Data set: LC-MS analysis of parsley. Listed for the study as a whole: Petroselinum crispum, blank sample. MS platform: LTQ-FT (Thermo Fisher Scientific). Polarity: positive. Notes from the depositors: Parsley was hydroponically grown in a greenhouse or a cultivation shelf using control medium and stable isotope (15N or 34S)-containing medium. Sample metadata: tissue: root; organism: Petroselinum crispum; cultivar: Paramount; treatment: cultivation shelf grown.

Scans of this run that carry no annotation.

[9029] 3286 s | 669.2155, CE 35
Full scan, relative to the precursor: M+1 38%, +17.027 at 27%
# mid (10-40%)
634.5942, 623.9449, 612.3547, 608.4199, 606.5876, 603.3767, 595.5870, 594.3538, 576.2715, 572.8408, 549.3347, 546.2414, 525.6052, 494.4582, 492.9138, 488.2352, 483.4304, 471.9479, 464.0206, 341.3199, 334.3117, 324.2504, 323.0724
# high (40-100%)
652.4418, 651.4390, 515.5242, 491.4711, 380.3756

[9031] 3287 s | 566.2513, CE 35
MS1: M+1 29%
# low (0-10%)
548.3554
# high (40-100%)
388.3216

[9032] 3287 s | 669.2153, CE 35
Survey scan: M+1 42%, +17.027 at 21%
# low (0-10%)
640.2222, 627.3698, 615.6439, 603.3346, 594.9052, 593.9478, 583.9448, 581.3877, 380.6583, 363.1875, 362.3854, 335.4104, 310.6855, 278.2903, 187.2228
# mid (10-40%)
637.3481, 625.2902, 623.4393, 607.3309, 522.3360, 515.3076, 492.5063, 491.3434, 380.0410, 341.0219, 324.3121
# high (40-100%)
652.5375, 651.3640

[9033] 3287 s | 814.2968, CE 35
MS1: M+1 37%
# low (0-10%)
739.3454, 721.3198, 650.4175, 611.2505, 593.3481, 592.2858, 564.3758
# mid (10-40%)
797.4170, 686.4046, 668.3962, 610.2950
# high (40-100%)
796.4540, 685.3112, 667.3603

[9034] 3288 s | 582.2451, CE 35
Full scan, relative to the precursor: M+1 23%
# low (0-10%)
546.3842, 452.4470, 409.2218, 389.3492, 295.2230, 274.1935
# mid (10-40%)
564.3760, 563.5272, 507.3824, 453.3242, 427.2437, 417.3646
# high (40-100%)
435.3303

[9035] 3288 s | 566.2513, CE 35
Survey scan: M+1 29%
# mid (10-40%)
389.2913
# high (40-100%)
388.3157

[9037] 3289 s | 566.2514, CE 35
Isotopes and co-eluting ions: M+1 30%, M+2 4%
# high (40-100%)
388.3297

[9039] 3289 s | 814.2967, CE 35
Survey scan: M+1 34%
# low (0-10%)
739.2823, 650.3360, 611.3923, 593.2949, 592.3044, 564.4280
# mid (10-40%)
797.3791, 686.3222, 668.3538, 610.2519
# high (40-100%)
796.3761, 685.3416, 667.3544

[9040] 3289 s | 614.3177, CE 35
# low (0-10%)
597.3315, 583.0977, 578.2303, 577.3170, 570.2040, 569.3146, 562.4468, 539.4906, 521.6249, 489.4091, 485.5119, 468.3079, 467.3943, 453.3165, 357.1909, 215.0338
# mid (10-40%)
582.2928, 581.3332, 564.4523, 563.4261
# high (40-100%)
596.3851, 595.3331

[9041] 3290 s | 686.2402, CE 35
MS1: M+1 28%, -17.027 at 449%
# mid (10-40%)
669.8355, 649.6153, 641.7397, 639.1628, 625.2639, 624.3445, 623.5513, 622.1634, 610.4878, 584.1710, 567.3085, 564.1412, 539.5027, 517.3266, 513.4198, 509.1714, 491.2794, 448.4265, 444.1857, 435.8043, 430.9755, 406.3152, 378.3577, 341.3026
# high (40-100%)
668.3747, 667.2907, 556.2673, 538.4385

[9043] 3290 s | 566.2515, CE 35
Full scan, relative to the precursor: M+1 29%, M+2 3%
# mid (10-40%)
389.3644
# high (40-100%)
388.3450

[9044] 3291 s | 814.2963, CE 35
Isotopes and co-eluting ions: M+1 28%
# low (0-10%)
739.3652, 650.3557, 649.4843, 611.4108, 593.3817, 592.3950
# mid (10-40%)
797.4247, 686.3014, 668.3414, 610.2307
# high (40-100%)
796.3614, 685.2955, 667.3581

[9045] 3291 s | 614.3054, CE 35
# low (0-10%)
605.6154, 600.7569, 599.7910, 597.4963, 582.3994, 579.4146, 577.3167, 569.5158, 562.3394, 559.9528, 546.5775, 539.7971, 533.3676, 489.1437, 484.5040, 459.3831, 452.4254, 289.3344, 257.1610
# mid (10-40%)
581.4933, 564.4528, 485.3627, 467.0707, 449.0005, 357.1996
# high (40-100%)
596.4639, 595.4907, 563.3693

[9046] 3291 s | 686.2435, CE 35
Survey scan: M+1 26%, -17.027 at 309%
# low (0-10%)
654.3012, 645.5112, 625.2821, 624.5745, 584.3575, 566.5339, 491.3852, 431.2096, 341.1960, 257.2328
# mid (10-40%)
650.3356, 649.3745, 641.3441, 623.9592, 614.4562, 612.6137, 610.0383, 557.3786, 539.2841, 538.5035, 505.2316, 435.8580, 379.2709, 327.0631, 308.1078
# high (40-100%)
668.3340, 667.2585, 556.3201

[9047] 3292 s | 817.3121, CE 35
# low (0-10%)
780.3762, 686.6641
# mid (10-40%)
688.3875, 687.3670, 670.4778, 669.3137
# high (40-100%)
799.3862, 798.4057

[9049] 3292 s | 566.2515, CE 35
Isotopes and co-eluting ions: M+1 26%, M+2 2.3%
# low (0-10%)
549.3531
# mid (10-40%)
390.3377
# high (40-100%)
389.3282, 388.3555

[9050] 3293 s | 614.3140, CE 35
# low (0-10%)
606.4338, 605.0102, 577.2595, 562.2979, 559.6004, 553.5946, 539.8727, 528.3350, 523.3646, 521.3156, 493.3167, 489.3696, 484.7870, 466.7195, 453.4951, 366.2101, 357.3624, 342.9536
# mid (10-40%)
582.4136, 581.2808, 578.4418, 467.4385, 449.2352, 435.8627
# high (40-100%)
596.3879, 595.4185, 564.3605, 563.3413

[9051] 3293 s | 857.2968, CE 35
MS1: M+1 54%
# mid (10-40%)
840.0423, 838.3890, 834.5133, 828.2228, 813.4887, 809.3384, 795.4807, 782.3538, 781.5159, 764.8121, 727.5247, 726.7214, 710.2220, 693.3513, 692.4044, 682.3918, 677.6412, 675.0479, 599.4719, 581.4910, 549.6857, 483.3378, 471.0999, 381.2161, 327.3984, 287.2356
# high (40-100%)
839.4345, 728.3546

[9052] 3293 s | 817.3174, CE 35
# mid (10-40%)
688.3681, 687.3032, 670.4413, 669.2953
# high (40-100%)
799.4101, 798.3893

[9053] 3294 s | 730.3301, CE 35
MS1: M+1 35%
# low (0-10%)
655.4827, 620.2876, 473.4385, 277.2684
# mid (10-40%)
695.3421, 694.4554, 455.2642, 437.2670
# high (40-100%)
712.4591

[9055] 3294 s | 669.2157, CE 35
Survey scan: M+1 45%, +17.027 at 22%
# low (0-10%)
646.3628, 623.2408, 594.6431, 593.3422, 578.6405, 578.0004, 553.9650, 523.3505, 522.4391, 503.3139, 501.9958, 493.3723, 491.3742, 396.3258, 377.2386, 362.4221, 339.2764, 295.2072, 291.2861, 215.1120
# mid (10-40%)
632.5663, 588.3160, 539.7391, 380.3572, 341.0511, 323.2593, 278.2425
# high (40-100%)
651.1224

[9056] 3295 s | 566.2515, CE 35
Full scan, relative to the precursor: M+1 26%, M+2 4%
# mid (10-40%)
390.3205
# high (40-100%)
389.3235, 388.3025

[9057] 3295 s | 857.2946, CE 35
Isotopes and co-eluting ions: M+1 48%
# low (0-10%)
787.0665, 686.8748, 570.3470
# mid (10-40%)
830.8159, 826.6205, 821.5230, 813.3900, 795.8356, 790.5869, 782.3994, 771.1985, 769.5433, 659.2176, 599.4019, 584.2372, 581.4329, 552.1217, 549.3728, 519.1733, 481.0925, 455.3129, 421.2974, 327.3449
# high (40-100%)
839.3840, 838.3099, 728.4031, 727.3426, 710.5315

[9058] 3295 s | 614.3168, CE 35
# low (0-10%)
604.4605, 597.6398, 580.1875, 578.4335, 577.3715, 562.3765, 561.4808, 545.6497, 539.6320, 538.8024, 527.4265, 521.3785, 489.3928, 485.4268, 481.4659, 448.4476, 441.3793, 320.7793, 307.3320
# mid (10-40%)
582.4586, 581.3354, 564.3588, 467.1018, 449.2097
# high (40-100%)
596.3794, 595.3404, 563.5170

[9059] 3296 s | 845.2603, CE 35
# low (0-10%)
822.9377, 798.9961, 745.2505, 665.4909, 567.4448, 546.1698, 509.3811, 501.4100, 454.4493, 308.1183
# mid (10-40%)
826.6394, 812.5641, 801.3913, 800.5986, 779.6170, 763.2469, 754.7515, 751.6036, 716.4347, 715.2984, 660.6547, 569.3531, 538.0144, 420.3947, 343.1588
# high (40-100%)
827.4507, 519.1926, 271.1724

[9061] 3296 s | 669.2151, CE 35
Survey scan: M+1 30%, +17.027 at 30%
# low (0-10%)
652.2775, 649.7066, 635.5205, 632.4074, 610.2828, 606.5670, 604.2359, 596.9222, 594.3528, 540.1816, 539.3067, 521.4305, 376.9693, 362.2051, 357.1278, 339.1232, 275.2322
# mid (10-40%)
650.4316, 637.4723, 625.3469, 624.5964, 623.6455, 612.3052, 522.3928, 380.2710, 341.2103, 323.2039
# high (40-100%)
651.3407

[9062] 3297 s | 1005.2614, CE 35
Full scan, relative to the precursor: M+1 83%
# low (0-10%)
986.2120, 974.6824, 858.3726, 857.3628
# mid (10-40%)
987.3005, 519.2875
# high (40-100%)
975.3123

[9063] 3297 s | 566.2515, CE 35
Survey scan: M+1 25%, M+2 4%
# mid (10-40%)
390.3834
# high (40-100%)
389.3053, 388.3343

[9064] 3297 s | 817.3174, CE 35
# low (0-10%)
686.7983
# mid (10-40%)
688.3600, 687.4303, 670.3796, 669.3375
# high (40-100%)
799.4762, 798.4388

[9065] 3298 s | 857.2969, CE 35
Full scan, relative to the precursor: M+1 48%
# low (0-10%)
842.3475, 834.6570, 822.4809, 692.2073, 634.2504, 625.3597, 565.7512, 559.4070, 550.1872, 510.5951, 488.5784, 403.2047, 308.2985
# mid (10-40%)
838.4972, 813.3311, 799.4328, 794.2499, 727.4046, 598.9936, 584.3159, 564.3028, 549.5076, 484.3919, 327.2945
# high (40-100%)
839.4241, 728.5004, 710.5327, 581.4310

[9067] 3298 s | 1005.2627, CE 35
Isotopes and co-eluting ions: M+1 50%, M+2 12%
# low (0-10%)
987.2302, 986.4873, 857.3547
# mid (10-40%)
519.2225
# high (40-100%)
975.3085

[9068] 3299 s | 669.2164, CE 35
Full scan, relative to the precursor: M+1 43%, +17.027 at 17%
# low (0-10%)
657.4224, 641.2961, 624.4120, 609.0101, 606.6519, 594.3185, 587.0430, 576.2243, 539.3470, 501.2103, 491.5181, 465.2271, 429.4636, 421.3420, 380.2580, 335.3044, 321.1752, 278.2303, 275.2143
# mid (10-40%)
633.3713, 623.1155, 589.2845, 530.0998, 493.1897, 341.1736, 323.3340
# high (40-100%)
651.4626, 650.6335

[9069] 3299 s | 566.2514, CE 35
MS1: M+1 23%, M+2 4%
# low (0-10%)
549.3564
# mid (10-40%)
390.4217
# high (40-100%)
389.3525, 388.3178

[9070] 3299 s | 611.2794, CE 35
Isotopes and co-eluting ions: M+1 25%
# low (0-10%)
575.3250, 543.4428, 447.3709
# mid (10-40%)
579.3760
# high (40-100%)
593.3294, 561.3455

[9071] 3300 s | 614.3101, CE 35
# low (0-10%)
604.8427, 577.6027, 576.9362, 553.3155, 537.2548, 489.2788, 467.1848, 466.4737, 459.1655, 448.2859, 433.4468, 289.1267, 255.1623
# mid (10-40%)
582.4833, 581.5247, 578.3197, 564.2836, 539.5322, 485.1924, 449.2421
# high (40-100%)
596.3624, 595.4089, 563.3392

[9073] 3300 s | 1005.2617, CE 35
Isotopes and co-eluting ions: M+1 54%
# low (0-10%)
986.3894, 857.4218
# mid (10-40%)
987.3373, 519.0813
# high (40-100%)
975.2114

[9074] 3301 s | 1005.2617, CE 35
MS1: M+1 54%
# mid (10-40%)
987.2379, 976.3861, 519.1771
# high (40-100%)
975.2198

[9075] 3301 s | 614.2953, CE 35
# low (0-10%)
597.4431, 585.1335, 582.4959, 580.6961, 568.4481, 557.9854, 537.7172, 481.2739, 453.2981, 385.4039, 309.2626
# mid (10-40%)
605.4272, 581.5666, 570.0211, 564.4019, 539.2568, 484.9921, 467.4216, 449.3340
# high (40-100%)
596.3438, 595.3593, 563.4511

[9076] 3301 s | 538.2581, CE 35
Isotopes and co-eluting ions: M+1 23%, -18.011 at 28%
# low (0-10%)
521.4320
# mid (10-40%)
384.1815
# high (40-100%)
520.2352

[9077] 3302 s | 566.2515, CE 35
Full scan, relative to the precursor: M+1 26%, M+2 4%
# mid (10-40%)
390.3234
# high (40-100%)
389.3598, 388.3445

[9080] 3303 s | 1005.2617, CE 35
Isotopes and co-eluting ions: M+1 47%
# low (0-10%)
976.3372
# mid (10-40%)
987.2303, 519.2463
# high (40-100%)
975.1895

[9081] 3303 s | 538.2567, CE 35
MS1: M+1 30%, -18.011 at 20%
# low (0-10%)
528.9669, 521.3781
# mid (10-40%)
384.2560
# high (40-100%)
520.2325

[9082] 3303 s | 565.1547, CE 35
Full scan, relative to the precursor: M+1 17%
# low (0-10%)
547.3957, 546.3742, 435.3400, 388.2523
# high (40-100%)
433.1379, 271.0646

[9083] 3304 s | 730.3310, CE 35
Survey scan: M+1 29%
# low (0-10%)
695.3589, 637.4086, 473.2614, 277.2277
# mid (10-40%)
694.4666, 655.2929, 455.3731, 437.2717
# high (40-100%)
712.4609

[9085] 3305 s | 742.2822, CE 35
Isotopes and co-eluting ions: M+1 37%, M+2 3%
# low (0-10%)
649.3990, 631.4091, 613.4366, 492.3307, 417.3220, 399.3406
# mid (10-40%)
595.3734
# high (40-100%)
724.3287, 706.3499, 577.4208

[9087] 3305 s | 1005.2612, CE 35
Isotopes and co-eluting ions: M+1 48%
# mid (10-40%)
987.2177, 976.2144, 519.2805
# high (40-100%)
975.1823

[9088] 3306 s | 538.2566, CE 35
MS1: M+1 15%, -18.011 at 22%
# low (0-10%)
521.4333
# mid (10-40%)
519.6230, 384.2825
# high (40-100%)
520.2632

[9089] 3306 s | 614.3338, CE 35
# low (0-10%)
602.1583, 589.1685, 587.8595, 581.1537, 577.8739, 570.1627, 569.4455, 550.1031, 541.2462, 539.5596, 531.4067, 529.0568, 485.4233, 484.1355, 468.1052, 467.4489, 441.2462, 365.9125, 228.9213
# mid (10-40%)
605.0565, 582.3511, 578.6335, 564.7198, 563.4529, 449.3647, 289.0997
# high (40-100%)
596.2928, 595.4771

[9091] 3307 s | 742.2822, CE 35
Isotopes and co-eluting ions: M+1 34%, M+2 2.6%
# low (0-10%)
649.5053, 631.4417, 492.2980
# mid (10-40%)
595.4261
# high (40-100%)
724.3961, 706.3640, 577.3779

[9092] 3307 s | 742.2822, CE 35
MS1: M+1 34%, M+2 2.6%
# low (0-10%)
649.3174, 613.2902, 596.3541, 492.3027
# mid (10-40%)
725.4278, 707.4158, 595.3408, 578.3533
# high (40-100%)
724.2973, 706.4062, 577.3870

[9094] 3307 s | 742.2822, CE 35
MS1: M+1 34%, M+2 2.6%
# low (0-10%)
650.3126, 632.3840, 614.2718, 597.3786, 595.4495
# mid (10-40%)
726.3779, 708.3687, 596.3687, 579.3669, 578.3728, 577.5349
# high (40-100%)
725.2949, 707.3585
